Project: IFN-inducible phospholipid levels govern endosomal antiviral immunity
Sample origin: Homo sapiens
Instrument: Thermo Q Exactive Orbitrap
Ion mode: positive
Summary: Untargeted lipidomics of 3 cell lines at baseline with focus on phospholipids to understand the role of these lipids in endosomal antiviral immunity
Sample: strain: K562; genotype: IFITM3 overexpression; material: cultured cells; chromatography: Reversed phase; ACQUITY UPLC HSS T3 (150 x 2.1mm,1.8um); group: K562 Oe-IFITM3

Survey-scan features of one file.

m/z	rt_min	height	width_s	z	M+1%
746.565	6.96	1.0e4	9	-	-
628.958	6.96	1.0e4	21	-	-
855.586	6.96	8.5e3	23	-	-
450.937	6.96	8.1e3	14	-	-
298.347	6.96	7.8e3	15	-	-
171.113	6.96	7.5e3	15	-	-
532.940	6.96	7.5e3	9	-	-
416.373	6.96	6.9e3	10	-	-
360.362	6.98	9.2e4	15	1	25
730.568	6.98	5.8e4	4	1	39
537.448	6.98	3.9e4	4	-	-
517.351	6.98	3.3e4	4	-	-
479.393	6.98	1.6e4	4	-	-
566.499	6.98	1.5e4	4	-	-
670.511	6.98	1.4e4	4	-	-
454.401	6.98	9.1e3	5	-	-
338.342	6.98	8.7e3	17	-	-
365.106	6.98	7.1e3	11	-	-
141.133	6.99	1.8e4	22	-	-
1008.741	6.99	1.1e4	4	-	-
248.237	6.99	8.8e3	25	-	-
285.334	6.99	7.7e3	22	-	-
239.978	6.99	7.6e3	20	-	-
230.140	6.99	6.6e3	7	-	-
306.204	6.99	6.5e3	5	-	-
163.123	6.99	6.1e3	7	-	-
300.290	7.01	3.6e4	5	-	-
132.133	7.01	2.7e4	21	-	-
513.388	7.01	2.5e4	4	2	54
244.191	7.02	8.6e3	6	-	-
183.149	7.02	6.8e3	7	-	-
427.390	7.04	1.7e4	8	-	-
249.243	7.04	1.3e4	18	-	-
201.976	7.04	8.2e3	18	-	-
686.541	7.05	7.3e4	5	1	38
430.271	7.05	1.2e4	5	-	-
301.212	7.05	1.2e4	4	-	-
167.107	7.05	7.3e3	5	-	-
546.354	7.07	6.9e4	4	1	31
491.374	7.07	1.8e4	8	2	40
